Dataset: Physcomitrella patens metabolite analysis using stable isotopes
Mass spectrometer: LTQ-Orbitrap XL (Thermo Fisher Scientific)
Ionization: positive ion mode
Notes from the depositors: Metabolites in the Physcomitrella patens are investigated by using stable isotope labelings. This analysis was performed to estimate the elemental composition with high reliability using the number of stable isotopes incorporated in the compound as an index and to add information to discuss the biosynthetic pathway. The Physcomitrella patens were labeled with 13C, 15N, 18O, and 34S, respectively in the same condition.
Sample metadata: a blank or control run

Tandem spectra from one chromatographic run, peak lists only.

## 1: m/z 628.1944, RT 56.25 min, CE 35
    223.182:0.18
    224.152:0.11
    267.049:0.18
    354.921:0.29
    356.115:0.65
    370.902:0.43
    371.928:1.00
    445.001:0.24
    446.061:0.28
    593.737:0.77
    609.499:0.17
    610.637:0.36
    611.262:0.25
    611.890:0.14

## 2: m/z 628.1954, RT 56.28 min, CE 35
    191.067:0.04
    207.057:0.17
    223.196:0.31
    267.018:0.08
    355.096:0.35
    370.912:1.00
    429.054:0.05
    444.389:0.04
    445.026:0.35
    592.555:0.30

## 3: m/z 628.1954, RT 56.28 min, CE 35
    223.191:0.36
    224.099:0.47
    342.281:0.24
    355.205:0.50
    356.145:0.90
    370.904:0.82
    371.989:1.00
    415.376:0.28
    444.949:0.42
    445.997:0.64
    593.190:0.72
    593.805:0.88
    610.397:0.65
    611.283:0.77

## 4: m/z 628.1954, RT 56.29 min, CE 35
    223.217:0.28
    224.098:0.18
    355.087:0.18
    356.016:0.33
    357.102:0.53
    370.898:0.54
    372.011:0.42
    373.004:0.79
    445.047:0.29
    446.944:0.23
    594.395:1.00
    610.583:0.18
    611.718:0.69
    612.503:0.35

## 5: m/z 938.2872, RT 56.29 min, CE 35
    267.114:0.15
    281.112:0.23
    324.928:0.28
    326.801:0.10
    341.084:0.49
    355.106:0.81
    370.856:0.50
    428.926:1.00
    444.892:0.44
    502.848:0.15
    518.825:0.08

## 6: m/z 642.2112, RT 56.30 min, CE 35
    207.157:0.15
    223.068:0.16
    267.078:0.17
    281.114:0.07
    296.971:0.07
    355.083:0.64
    370.969:1.00
    429.036:0.14
    444.814:0.43
    592.609:0.08

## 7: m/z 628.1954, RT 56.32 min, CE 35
    191.109:0.05
    207.088:0.17
    223.052:0.31
    267.094:0.07
    296.972:0.04
    355.110:0.40
    370.925:1.00
    429.085:0.04
    444.864:0.37
    592.599:0.30
    610.170:0.04

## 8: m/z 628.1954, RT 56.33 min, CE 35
    191.063:0.15
    223.155:0.13
    224.076:0.14
    311.224:0.16
    355.181:0.15
    356.117:0.33
    371.001:0.30
    372.008:0.46
    415.259:0.44
    444.901:0.13
    446.115:0.37
    579.264:0.16
    593.652:0.49
    611.087:1.00

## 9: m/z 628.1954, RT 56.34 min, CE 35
    207.196:0.33
    223.227:0.40
    355.241:0.47
    357.177:0.44
    370.856:0.58
    371.974:0.33
    372.962:0.99
    445.954:0.21
    446.949:0.53
    593.360:0.21
    594.081:0.36
    594.871:0.61
    611.773:1.00
    612.550:0.50

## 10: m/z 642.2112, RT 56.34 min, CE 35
    207.133:0.10
    223.033:0.18
    267.128:0.14
    281.131:0.09
    297.003:0.07
    355.067:0.56
    370.978:1.00
    429.030:0.12
    444.915:0.37
    592.512:0.06

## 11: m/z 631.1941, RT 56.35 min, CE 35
    222.930:0.41
    355.971:0.35
    357.368:0.48
    358.103:0.57
    371.002:0.38
    371.954:0.49
    372.957:0.33
    374.047:0.47
    445.067:0.30
    446.115:0.32
    447.796:0.41
    595.732:1.00
    612.682:0.52
    613.509:0.51

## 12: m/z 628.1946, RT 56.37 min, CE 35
    191.081:0.05
    207.060:0.20
    223.142:0.34
    267.126:0.06
    296.945:0.05
    355.045:0.34
    370.889:1.00
    429.082:0.05
    444.362:0.05
    444.991:0.36
    592.642:0.32

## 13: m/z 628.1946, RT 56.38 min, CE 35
    207.062:0.20
    208.154:0.12
    222.936:0.19
    223.995:0.14
    354.914:0.39
    356.116:0.36
    371.018:0.69
    372.055:0.52
    415.293:0.21
    445.788:0.33
    593.662:1.00
    610.148:0.43
    611.064:0.45
    611.743:0.12

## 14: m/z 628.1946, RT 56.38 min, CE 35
    209.070:0.11
    223.163:0.13
    269.106:0.10
    355.164:0.18
    356.333:0.11
    357.041:0.41
    370.829:0.28
    371.869:0.24
    372.969:0.52
    444.997:0.22
    594.662:1.00
    611.294:0.37
    612.225:0.31
    613.349:0.10

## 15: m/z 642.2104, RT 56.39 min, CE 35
    207.055:0.10
    223.159:0.18
    267.058:0.18
    281.175:0.06
    296.912:0.07
    341.087:0.05
    355.128:0.67
    370.895:1.00
    428.974:0.14
    444.989:0.41
    592.867:0.05

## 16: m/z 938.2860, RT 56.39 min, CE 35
    267.054:0.20
    281.016:0.26
    324.942:0.44
    326.921:0.06
    341.114:0.56
    355.128:0.59
    370.963:0.33
    429.038:1.00
    444.400:0.05
    445.036:0.35
    502.704:0.09
    518.427:0.04
    888.476:0.12

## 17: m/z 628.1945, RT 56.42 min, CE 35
    191.123:0.05
    207.093:0.16
    223.043:0.33
    267.012:0.06
    355.077:0.37
    370.907:1.00
    445.007:0.37
    592.491:0.34

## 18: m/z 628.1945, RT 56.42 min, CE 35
    208.061:0.13
    222.951:0.22
    355.070:0.23
    356.199:0.50
    370.936:0.48
    372.083:0.46
    415.312:0.15
    444.898:0.14
    445.882:0.23
    592.862:0.19
    593.645:0.59
    596.751:0.16
    610.646:1.00
    611.383:0.16

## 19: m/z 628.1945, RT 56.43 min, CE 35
    223.089:0.25
    355.043:0.15
    357.110:0.22
    371.001:0.32
    372.150:0.33
    373.021:0.49
    415.355:0.14
    430.962:0.10
    444.664:0.12
    446.855:0.29
    594.541:1.00
    611.062:0.15
    611.826:0.47
    612.809:0.12

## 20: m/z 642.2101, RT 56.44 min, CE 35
    207.117:0.13
    223.118:0.27
    266.963:0.18
    281.029:0.10
    296.883:0.09
    341.138:0.06
    355.095:0.77
    370.433:0.16
    371.045:1.00
    429.040:0.16
    444.481:0.10
    445.081:0.43
    592.713:0.07

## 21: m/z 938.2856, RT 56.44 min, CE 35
    267.025:0.07
    281.210:0.22
    296.817:0.06
    325.122:0.34
    341.082:0.63
    355.117:0.92
    371.040:0.49
    428.453:0.18
    429.115:1.00
    444.977:0.40
    502.999:0.13
    518.699:0.11
    577.000:0.05
    888.303:0.11

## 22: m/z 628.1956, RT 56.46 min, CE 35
    191.042:0.05
    207.166:0.18
    223.048:0.31
    267.051:0.07
    296.970:0.05
    355.052:0.38
    370.929:1.00
    444.953:0.41
    591.866:0.06
    592.657:0.29
    610.021:0.05

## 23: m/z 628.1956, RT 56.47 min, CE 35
    207.168:0.20
    223.117:0.15
    355.134:0.50
    356.137:0.61
    371.196:1.00
    372.139:0.45
    415.303:0.16
    430.000:0.17
    445.249:0.35
    446.028:0.29
    593.513:0.40
    609.875:0.19
    610.753:0.60
    611.498:0.88

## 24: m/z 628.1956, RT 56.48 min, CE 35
    207.167:0.24
    223.023:0.40
    225.188:0.31
    356.194:0.28
    357.002:0.60
    370.900:0.60
    371.969:0.36
    373.015:0.98
    444.743:0.39
    446.155:0.23
    446.890:0.56
    594.466:0.98
    610.697:0.31
    611.711:1.00

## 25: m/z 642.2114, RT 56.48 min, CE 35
    207.034:0.09
    223.126:0.18
    267.116:0.15
    281.177:0.08
    296.844:0.06
    355.055:0.64
    370.871:1.00
    428.985:0.12
    444.849:0.43
    592.564:0.08

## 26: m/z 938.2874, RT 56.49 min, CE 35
    267.109:0.10
    281.205:0.18
    325.028:0.33
    326.960:0.05
    341.112:0.37
    355.054:0.48
    370.341:0.05
    371.051:0.34
    428.887:1.00
    444.936:0.36
    502.957:0.06
    518.849:0.07
    888.156:0.06

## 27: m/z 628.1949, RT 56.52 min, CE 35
    191.075:0.05
    207.057:0.20
    223.018:0.33
    267.027:0.05
    355.020:0.34
    370.932:1.00
    429.030:0.04
    444.425:0.06
    445.034:0.36
    592.039:0.06
    592.673:0.25
    609.409:0.05

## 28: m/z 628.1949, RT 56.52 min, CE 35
    207.096:0.17
    222.983:0.12
    355.242:0.57
    356.207:0.52
    370.854:0.59
    372.000:0.89
    415.159:0.32
    445.531:0.29
    540.829:0.13
    579.460:0.13
    592.715:0.24
    593.754:1.00
    610.319:0.41
    611.076:0.46

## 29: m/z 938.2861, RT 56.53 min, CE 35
    267.072:0.11
    280.942:0.30
    325.086:0.26
    341.066:0.68
    355.112:0.56
    370.916:0.43
    429.034:1.00
    444.882:0.35
    502.805:0.12
    518.785:0.09
    888.411:0.13

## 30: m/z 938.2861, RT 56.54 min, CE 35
    267.030:0.09
    281.102:0.27
    325.104:0.28
    341.100:0.48
    342.048:0.06
    355.064:0.62
    356.147:0.06
    370.889:0.35
    429.007:1.00
    430.102:0.12
    444.955:0.34
    502.788:0.11
    518.716:0.07
    888.204:0.11

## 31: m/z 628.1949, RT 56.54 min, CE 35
    207.039:0.35
    223.849:0.23
    325.393:0.24
    327.265:0.22
    357.094:0.40
    370.971:0.45
    372.026:0.37
    372.980:1.00
    445.158:0.27
    447.030:0.38
    571.491:0.37
    594.709:0.60
    611.406:0.48
    612.286:0.25

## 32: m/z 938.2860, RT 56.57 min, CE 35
    266.960:0.11
    281.109:0.21
    325.074:0.26
    341.019:0.50
    342.032:0.08
    355.031:0.72
    356.139:0.13
    370.912:0.46
    371.962:0.08
    428.943:1.00
    430.007:0.20
    444.944:0.28
    502.809:0.10
    518.871:0.10

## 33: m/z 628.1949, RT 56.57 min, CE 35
    207.088:0.37
    223.141:0.47
    296.917:0.15
    341.043:0.11
    355.098:0.93
    370.935:1.00
    415.125:0.24
    429.115:0.16
    444.961:0.40
    578.448:0.12
    592.649:0.98
    596.643:0.12
    609.797:0.49
    610.602:0.24

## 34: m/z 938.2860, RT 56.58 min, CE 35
    267.037:0.10
    281.041:0.19
    325.143:0.23
    341.081:0.54
    355.008:0.53
    356.083:0.15
    370.911:0.32
    371.777:0.09
    428.911:1.00
    430.092:0.16
    445.093:0.18
    446.033:0.06
    518.799:0.09
    888.509:0.06

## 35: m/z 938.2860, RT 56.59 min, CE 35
    267.040:0.15
    281.103:0.30
    324.968:0.28
    341.109:0.53
    342.003:0.37
    355.066:0.67
    356.029:0.48
    371.012:0.38
    371.943:0.25
    428.937:1.00
    429.999:0.73
    431.049:0.19
    444.954:0.25
    445.920:0.19

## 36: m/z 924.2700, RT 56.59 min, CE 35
    325.063:0.46
    341.158:0.34
    355.136:0.53
    371.004:0.45
    385.369:0.20
    408.764:0.13
    429.009:1.00
    433.666:0.10
    445.147:0.19
    503.228:0.10
    518.911:0.13
    682.002:0.09
    696.178:0.12
    888.238:0.59

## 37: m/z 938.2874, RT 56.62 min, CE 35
    267.208:0.07
    281.022:0.19
    325.019:0.25
    341.155:0.47
    342.056:0.07
    355.070:0.58
    356.012:0.09
    370.895:0.31
    428.973:1.00
    430.075:0.14
    444.902:0.34
    502.766:0.11
    518.730:0.07
    888.401:0.09

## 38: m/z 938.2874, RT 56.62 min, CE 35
    266.968:0.11
    281.114:0.19
    325.095:0.24
    341.057:0.52
    342.022:0.12
    355.035:0.62
    356.053:0.08
    370.949:0.44
    372.052:0.11
    428.897:1.00
    430.025:0.25
    444.926:0.34
    502.994:0.12
    888.652:0.09

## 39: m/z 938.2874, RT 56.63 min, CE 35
    281.203:0.50
    325.114:0.46
    326.160:0.22
    341.028:0.47
    342.055:0.31
    355.082:0.75
    356.083:0.45
    370.874:0.64
    371.959:0.32
    429.014:1.00
    430.115:0.70
    431.080:0.22
    444.777:0.24
    445.846:0.25

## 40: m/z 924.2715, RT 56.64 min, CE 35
    281.137:0.21
    325.182:0.14
    340.917:0.28
    355.295:0.43
    371.096:0.13
    429.051:1.00
    603.615:0.11
    636.956:0.15
    711.863:0.14
    744.413:0.07
    751.971:0.09
    865.467:0.11
    887.219:0.07
    888.360:0.25

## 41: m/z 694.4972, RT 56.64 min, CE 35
    607.236:0.05
    663.252:1.00

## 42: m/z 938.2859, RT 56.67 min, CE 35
    267.053:0.13
    281.072:0.21
    325.022:0.31
    326.065:0.07
    327.071:0.07
    341.020:0.51
    342.072:0.10
    354.992:0.59
    356.096:0.10
    370.924:0.51
    428.977:1.00
    429.975:0.18
    444.876:0.30
    502.897:0.10

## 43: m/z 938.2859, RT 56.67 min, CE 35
    267.001:0.15
    281.115:0.22
    325.057:0.23
    341.012:0.50
    341.986:0.07
    355.006:0.57
    356.050:0.10
    370.892:0.31
    428.964:1.00
    430.030:0.12
    444.854:0.32
    445.959:0.10
    502.826:0.13
    888.534:0.11

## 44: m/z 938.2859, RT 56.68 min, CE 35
    281.100:0.34
    325.027:0.24
    341.140:0.61
    342.101:0.25
    355.109:0.67
    356.137:0.41
    370.906:0.46
    371.923:0.29
    428.979:1.00
    429.969:0.81
    430.900:0.18
    444.865:0.39
    445.989:0.27
    889.479:0.20

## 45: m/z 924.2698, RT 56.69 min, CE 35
    265.314:0.31
    281.121:0.29
    341.221:0.68
    355.131:0.95
    370.880:0.79
    411.229:0.21
    429.086:1.00
    444.781:0.21
    577.763:0.20
    650.410:0.21
    677.751:0.36
    693.259:0.23
    791.345:0.27
    888.314:0.55

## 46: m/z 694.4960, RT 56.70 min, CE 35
    607.215:0.06
    663.227:1.00

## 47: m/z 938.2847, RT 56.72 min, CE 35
    267.076:0.16
    280.971:0.28
    325.128:0.41
    340.967:0.51
    341.962:0.10
    355.077:0.64
    356.114:0.08
    371.121:0.39
    372.072:0.08
    428.947:1.00
    430.083:0.27
    444.921:0.42
    502.805:0.11
    888.659:0.07

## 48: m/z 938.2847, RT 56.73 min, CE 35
    267.121:0.11
    281.098:0.25
    325.061:0.35
    341.060:0.50
    342.087:0.10
    355.028:0.71
    356.092:0.14
    370.910:0.53
    429.002:1.00
    430.058:0.20
    444.894:0.34
    445.919:0.08
    502.734:0.12
    888.571:0.08

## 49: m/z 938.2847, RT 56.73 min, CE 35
    281.174:0.22
    282.172:0.16
    325.106:0.30
    341.040:0.45
    342.047:0.25
    354.979:0.57
    356.112:0.35
    371.065:0.43
    372.002:0.22
    429.035:1.00
    429.980:0.62
    430.941:0.30
    444.884:0.27
    446.046:0.16

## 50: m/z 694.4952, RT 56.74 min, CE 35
    607.215:0.05
    663.320:1.00

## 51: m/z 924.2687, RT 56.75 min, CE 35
    267.305:0.14
    281.002:0.17
    325.126:0.12
    341.095:0.53
    355.028:0.37
    371.044:0.62
    428.981:1.00
    641.919:0.21
    750.781:0.19
    863.658:0.16
    887.957:0.29
    888.863:0.39
    905.632:0.13
    907.114:0.16

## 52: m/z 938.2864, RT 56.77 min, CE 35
    267.026:0.11
    281.134:0.24
    325.100:0.27
    327.078:0.07
    341.032:0.55
    355.069:0.75
    356.118:0.09
    370.882:0.46
    428.939:1.00
    429.990:0.18
    444.867:0.38
    502.809:0.09
    518.702:0.07
    888.584:0.08

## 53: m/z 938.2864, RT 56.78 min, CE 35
    267.086:0.11
    281.176:0.24
    325.070:0.21
    326.152:0.07
    341.035:0.44
    355.077:0.56
    356.010:0.09
    370.850:0.30
    428.968:1.00
    429.951:0.18
    444.902:0.31
    445.807:0.07
    519.032:0.08
    888.737:0.07

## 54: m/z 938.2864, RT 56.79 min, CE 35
    281.210:0.23
    324.982:0.24
    341.109:0.49
    342.106:0.25
    355.075:0.63
    356.071:0.28
    370.979:0.36
    371.938:0.25
    428.896:1.00
    429.902:0.62
    431.090:0.21
    445.010:0.30
    446.031:0.21
    889.462:0.13

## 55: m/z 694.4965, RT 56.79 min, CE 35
    607.209:0.05
    663.305:1.00

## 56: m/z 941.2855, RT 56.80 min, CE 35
    280.989:0.37
    325.145:0.40
    341.056:0.59
    355.015:0.65
    356.093:0.39
    357.147:0.61
    370.932:0.38
    428.989:1.00
    430.138:0.91
    430.946:0.91
    444.901:0.39
    447.007:0.31
    890.462:0.31
    891.532:0.35

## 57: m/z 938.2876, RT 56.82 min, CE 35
    267.101:0.10
    281.174:0.30
    325.055:0.26
    341.010:0.48
    355.042:0.66
    356.017:0.08
    370.956:0.34
    428.978:1.00
    430.021:0.24
    444.864:0.35
    502.876:0.12
    890.768:0.12
    891.605:0.12
    918.103:0.09

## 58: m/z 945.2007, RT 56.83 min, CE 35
    373.036:0.12
    431.448:0.12
    456.431:0.14
    500.979:0.34
    604.115:0.13
    612.260:0.12
    687.457:0.12
    796.554:0.16
    800.216:0.13
    803.870:0.12
    872.194:0.27
    898.573:1.00
    899.485:0.52
    915.987:0.16

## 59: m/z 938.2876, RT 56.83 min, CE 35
    267.091:0.11
    281.095:0.24
    325.107:0.27
    341.039:0.42
    342.150:0.08
    355.035:0.73
    370.866:0.48
    428.991:1.00
    430.006:0.17
    444.901:0.42
    518.754:0.08
    888.411:0.15
    892.563:0.08
    893.383:0.10

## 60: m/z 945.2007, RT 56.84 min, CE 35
    502.127:0.20
    693.187:0.63
    695.279:0.25
    696.711:0.39
    768.986:0.20
    857.311:0.22
    878.758:0.26
    885.394:0.86
    895.802:0.26
    899.344:1.00
    900.496:0.53
    922.690:0.42
    927.482:0.37
    928.541:0.45
